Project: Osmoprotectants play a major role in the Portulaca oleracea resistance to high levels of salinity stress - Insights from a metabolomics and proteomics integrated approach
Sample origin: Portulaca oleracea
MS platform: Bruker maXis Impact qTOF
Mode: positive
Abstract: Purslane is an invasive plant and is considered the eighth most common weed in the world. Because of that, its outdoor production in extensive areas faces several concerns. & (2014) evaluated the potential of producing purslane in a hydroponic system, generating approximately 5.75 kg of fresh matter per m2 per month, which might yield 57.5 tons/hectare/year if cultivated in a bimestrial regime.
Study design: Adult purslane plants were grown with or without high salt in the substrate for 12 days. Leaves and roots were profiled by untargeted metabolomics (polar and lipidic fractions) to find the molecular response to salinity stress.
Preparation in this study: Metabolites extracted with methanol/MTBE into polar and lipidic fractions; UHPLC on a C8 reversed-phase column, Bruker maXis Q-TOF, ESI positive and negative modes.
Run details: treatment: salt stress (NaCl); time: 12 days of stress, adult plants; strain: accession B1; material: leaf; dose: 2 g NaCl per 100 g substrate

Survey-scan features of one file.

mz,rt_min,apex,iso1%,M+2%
851.596,8.69,9.4e2,-,-
758.221,8.69,9.3e2,-,-
664.467,8.69,8.2e2,-,-
345.133,8.70,1.2e3,-,-
855.622,8.70,1.1e3,-,-
874.970,8.70,1.0e3,103,-
766.622,8.70,8.6e2,-,-
669.538,8.71,2.3e3,-,-
648.608,8.72,2.2e3,54,-
653.563,8.72,1.7e3,54,-
297.243,8.72,1.1e3,-,-
468.391,8.72,1.0e3,-,-
822.584,8.72,9.3e2,-,-
310.913,8.73,1.8e3,-,-
954.685,8.73,9.4e2,-,-
461.361,8.74,8.6e2,-,-
1041.748,8.75,8.6e2,-,-
887.568,8.76,1.2e3,74,-
495.832,8.77,8.2e2,-,-
925.664,8.77,8.9e2,102,-
867.619,8.77,8.8e2,-,-
983.705,8.77,8.6e2,-,-
816.927,8.79,1.0e3,-,-
722.516,8.79,9.8e2,-,-
758.555,8.79,9.7e2,-,-
489.807,8.80,1.1e3,-,-
810.080,8.80,9.9e2,-,-
700.509,8.80,8.1e2,-,-
739.204,8.81,9.2e2,101,-
766.631,8.82,1.1e3,-,-
482.406,8.82,1.1e3,-,-
523.865,8.82,9.9e2,-,-
766.631,8.83,1.1e3,-,-
378.902,8.83,9.8e2,-,-
739.581,8.83,9.2e2,-,-
664.467,8.83,8.2e2,-,-
549.408,8.84,8.6e2,-,-
765.622,8.86,1.2e3,-,-
359.317,8.87,1.1e3,-,-
767.645,8.87,9.8e2,-,-
353.266,8.87,9.3e2,-,-
855.956,8.87,8.5e2,-,-
913.662,8.87,8.1e2,-,-
859.644,8.88,1.1e3,-,-
838.599,8.88,9.1e2,-,-
875.622,8.89,9.4e2,-,-
897.142,8.90,1.1e3,-,-
842.665,8.91,1.7e3,63,-
926.165,8.92,8.6e2,-,-
874.968,8.93,1.0e3,-,-
297.879,8.93,8.9e2,-,-
489.807,8.94,1.2e3,-,-
388.255,8.94,1.0e3,-,-
354.285,8.95,1.1e3,-,-
461.363,8.95,1.1e3,-,-
868.123,8.95,1.1e3,73,-
809.579,8.96,9.0e2,-,-
926.667,8.96,8.7e2,-,-
778.233,8.96,8.6e2,-,-
896.711,8.97,1.7e3,-,-
662.150,8.98,8.1e2,-,-
897.715,9.00,1.4e3,-,-
285.257,9.00,1.2e3,-,-
781.059,9.00,1.0e3,-,-
297.244,9.01,1.2e3,-,-
832.240,9.02,8.5e2,-,-
300.930,9.02,8.5e2,-,-
553.563,9.03,1.3e3,-,-
415.430,9.03,9.2e2,-,-
453.785,9.04,1.2e3,-,-
489.806,9.05,1.4e3,-,-
378.901,9.05,8.4e2,-,-
874.968,9.06,1.0e3,-,-
797.581,9.06,1.0e3,-,-
593.555,9.07,1.9e3,-,-
925.663,9.07,1.0e3,-,-
751.537,9.07,8.2e2,-,-
885.714,9.07,2.2e3,-,-
822.620,9.07,1.1e3,-,-
700.845,9.07,9.0e2,-,-
347.368,9.08,1.6e3,-,-
867.620,9.08,1.1e3,-,-
722.516,9.08,8.9e2,-,-
359.316,9.08,8.4e2,-,-
662.148,9.08,8.0e2,-,-
387.399,9.09,8.2e2,-,-
361.383,9.10,1.1e3,-,-
720.192,9.10,9.5e2,-,-
871.698,9.10,8.4e2,-,-
886.718,9.11,1.1e3,-,-
430.913,9.11,8.7e2,-,-
752.039,9.11,8.4e2,-,-
570.589,9.12,9.6e2,-,-
809.578,9.12,8.3e2,-,-
830.665,9.14,1.1e3,-,-
816.591,9.14,9.0e2,-,-
983.704,9.16,1.0e3,70,-
623.031,9.16,9.4e2,-,-
1013.227,9.17,9.0e2,-,-
362.867,9.17,8.5e2,-,-
